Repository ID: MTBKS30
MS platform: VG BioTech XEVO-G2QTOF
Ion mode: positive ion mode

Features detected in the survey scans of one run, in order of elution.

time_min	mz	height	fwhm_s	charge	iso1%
1.97	147.931	1.2e2	5	-	-
1.97	259.066	1.2e2	2	-	-
1.97	116.052	2.5e2	2	-	-
1.97	229.159	1.4e2	3	-	-
1.97	96.963	1.2e2	3	-	-
1.97	291.083	4.1e2	4	-	-
1.97	253.130	2.0e2	2	-	-
1.97	145.050	1.6e2	2	-	-
1.97	189.964	1.3e2	3	-	-
1.98	242.982	2.1e2	2	-	-
1.98	202.947	2.1e2	1	-	-
1.98	130.008	1.7e2	1	-	-
1.98	175.082	1.2e2	1	-	-
1.98	476.122	4.2e2	3	-	-
1.98	237.090	2.6e2	1	-	-
1.98	291.093	2.6e2	2	-	-
1.99	166.089	1.9e2	4	-	-
1.99	112.017	1.3e2	3	-	-
1.99	169.980	1.7e2	3	-	-
1.99	230.990	1.2e2	4	-	-
2.00	259.075	2.1e2	6	-	-
2.00	132.102	1.3e2	4	-	-
2.02	148.059	1.7e2	4	-	-
2.03	308.091	3.9e2	4	-	-
2.03	152.074	1.5e2	3	-	-
2.03	201.953	1.3e2	5	-	-
2.04	307.083	1.6e2	1	-	-
2.04	129.014	2.8e2	3	-	-
2.04	184.984	2.0e2	4	-	-
2.04	120.079	1.8e2	7	-	-
2.04	113.960	1.8e2	2	-	-
2.05	476.133	3.5e2	2	-	-
2.05	306.100	2.9e2	3	-	-
2.05	355.106	1.6e2	1	-	-
2.05	143.037	1.2e2	3	-	-
2.05	605.226	1.2e2	2	-	-
2.05	114.054	1.5e2	2	-	-
2.05	130.009	2.2e2	2	-	-
2.05	147.027	1.8e2	2	-	-
2.05	152.082	1.3e2	4	-	-
2.05	145.047	1.2e2	1	-	-
2.05	163.061	1.2e2	4	-	-
2.06	169.976	2.5e2	2	-	-
2.06	233.979	1.3e2	2	-	-
2.06	286.135	1.2e2	3	-	-
2.07	539.141	2.1e2	2	-	-
2.07	229.107	1.4e2	2	-	-
2.07	186.951	1.4e2	2	-	-
2.07	277.082	1.4e2	1	-	-
2.07	474.103	1.7e2	2	-	-
2.07	202.952	4.2e2	3	-	-
2.07	147.029	2.2e2	1	-	-
2.07	127.037	2.2e2	1	-	-
2.07	151.035	2.0e2	3	-	-
2.07	132.100	1.6e2	1	-	-
2.07	506.136	1.2e2	2	-	-
2.07	292.045	1.2e2	5	-	-
2.08	186.958	1.8e2	1	-	-
2.08	171.112	1.5e2	1	-	-
2.08	251.141	2.4e2	1	-	-
2.08	130.050	2.4e2	3	-	-
2.08	149.931	2.2e2	1	-	-
2.08	145.049	1.5e2	2	-	-
2.08	310.060	1.4e2	2	-	-
2.08	307.085	1.4e2	4	-	-
2.08	182.984	2.1e2	5	-	-
2.08	171.992	1.4e2	1	-	-
2.08	606.233	1.4e2	1	-	-
2.09	169.977	2.8e2	3	-	-
2.09	335.945	1.8e2	1	-	-
2.09	318.040	1.2e2	4	-	-
2.09	182.988	1.5e2	2	-	-
2.09	251.138	3.2e2	2	-	-
2.09	171.995	1.2e2	1	-	-
2.10	303.091	4.0e2	1	-	-
2.10	141.958	3.6e2	8	-	-
2.10	209.047	3.2e2	2	-	-
2.10	111.019	2.6e2	2	-	-
2.10	476.112	1.6e2	2	-	-
2.10	110.018	1.9e2	4	-	-
2.10	186.954	1.7e2	5	-	-
2.11	171.991	3.3e2	1	-	-
2.11	181.058	3.2e2	1	-	-
2.11	310.183	2.0e2	3	-	-
2.11	153.126	1.7e2	3	-	-
2.11	397.183	1.6e2	1	-	-
2.11	111.006	1.5e2	1	-	-
2.11	130.047	2.4e2	3	-	-
2.11	102.012	1.5e2	3	-	-
2.12	308.089	1.7e2	4	-	-
2.12	426.022	1.2e2	2	-	-
2.12	158.000	3.5e2	2	-	-
2.12	209.043	2.0e2	4	-	-
2.12	356.108	1.9e2	2	-	-
2.12	506.128	1.5e2	4	-	-
2.12	411.078	2.4e2	2	-	-
2.12	148.061	1.8e2	5	-	-
2.12	242.979	1.4e2	4	-	-
2.13	120.079	2.0e2	6	-	-
2.13	112.016	1.8e2	4	-	-
2.13	127.574	1.4e2	5	-	-
2.13	352.226	1.2e2	2	-	-
2.13	157.015	1.9e2	7	-	-
2.13	409.054	1.8e2	3	-	-
2.13	225.086	1.6e2	3	-	-
2.13	143.036	1.3e2	2	-	-
2.13	606.229	1.2e2	5	-	-
2.14	88.112	2.0e2	1	-	-
2.14	157.048	1.9e2	2	-	-
2.14	199.984	1.3e2	3	-	-
2.14	382.191	1.2e2	3	-	-
2.14	150.071	2.7e2	1	-	-
2.15	370.240	1.2e2	2	-	-
2.15	460.221	2.2e2	2	-	-
2.15	388.124	1.8e2	2	-	-
2.15	275.068	1.5e2	2	-	-
2.16	345.143	2.6e2	2	-	-
2.16	418.169	1.4e2	2	-	-
2.16	416.156	1.3e2	5	-	-
2.16	390.141	1.9e2	3	-	-
2.17	426.025	3.1e2	5	-	-
2.17	337.096	1.7e2	6	-	-
2.17	139.038	1.7e2	9	-	-
2.17	184.981	1.4e2	5	-	-
2.17	151.034	1.4e2	3	-	-
2.19	159.966	1.5e2	7	-	-
2.19	153.138	1.3e2	3	-	-
2.20	234.111	3.7e2	4	-	-
2.20	127.069	2.5e2	3	-	-
2.21	253.149	1.6e2	5	-	-
2.21	129.054	1.6e2	6	-	-
2.21	443.157	1.3e2	2	-	-
2.21	130.006	2.7e2	2	-	-
2.21	182.982	2.3e2	7	-	-
2.21	249.117	2.1e2	2	-	-
2.21	169.976	2.0e2	6	-	-
2.21	427.209	2.0e2	1	-	-
2.22	250.131	1.7e2	3	-	-
2.22	605.231	1.4e2	4	-	-
2.23	147.930	1.4e2	3	-	-
2.23	138.054	4.2e2	4	-	-
2.23	247.128	1.9e2	2	-	-
2.24	308.088	2.6e2	2	-	-
2.24	373.111	2.5e2	8	-	-
2.24	153.055	1.2e2	3	-	-
2.24	111.020	2.7e2	3	-	-
2.24	249.123	2.4e2	3	-	-
2.24	125.065	1.6e2	3	-	-
2.24	341.068	1.4e2	3	-	-
2.25	157.050	1.7e2	7	-	-
2.25	171.993	1.7e2	2	-	-
2.25	102.012	1.8e2	3	-	-
2.25	467.049	1.4e2	2	-	-
2.26	129.019	2.4e2	2	-	-
2.26	182.987	2.2e2	8	-	-
2.26	192.065	1.8e2	2	-	-
2.26	136.074	1.2e2	4	-	-
2.27	209.091	2.7e2	3	-	-
2.27	121.064	2.5e2	2	-	-
2.27	113.964	2.3e2	4	-	-
2.27	141.959	2.1e2	3	-	-
2.27	361.142	3.2e2	2	-	-
2.27	538.203	2.0e2	2	-	-
2.27	220.119	2.0e2	2	-	-
2.28	192.068	3.1e2	4	-	-
2.28	157.012	2.0e2	7	-	-
2.28	242.982	1.9e2	4	-	-
2.29	202.951	4.0e2	16	-	-
2.29	138.090	2.6e2	4	-	-
2.29	190.084	2.1e2	6	-	-
2.29	127.038	1.5e2	4	-	-
2.29	103.054	3.0e2	3	-	-
2.29	361.136	2.8e2	3	-	-
2.29	181.074	1.9e2	2	-	-
2.30	129.016	3.8e2	9	-	-
2.30	237.087	3.1e2	4	-	-
2.30	169.975	2.6e2	2	-	-
2.30	111.019	2.3e2	4	-	-
2.31	287.122	3.0e2	3	-	-
2.31	245.056	2.8e2	3	-	-
2.31	135.566	1.8e2	4	-	-
2.31	156.103	1.2e2	4	-	-
2.32	168.065	3.2e2	4	-	-
2.32	148.058	1.2e2	3	-	-
2.34	182.985	3.3e2	3	-	-
2.34	154.989	2.0e2	5	-	-
2.35	141.958	3.4e2	4	-	-
2.35	321.146	1.4e2	3	-	-
2.35	128.950	3.7e2	8	-	-
2.35	130.049	3.3e2	3	-	-
2.35	605.225	1.4e2	1	-	-
2.35	308.089	1.3e2	1	-	-
2.35	199.985	1.2e2	4	-	-
2.35	252.139	1.9e2	1	-	-
2.35	184.986	1.5e2	8	-	-
2.35	153.125	1.1e2	1	-	-
2.36	210.111	1.7e2	1	-	-
2.36	227.098	2.0e2	1	-	-
2.36	112.020	1.4e2	1	-	-
2.36	143.042	1.2e2	3	-	-
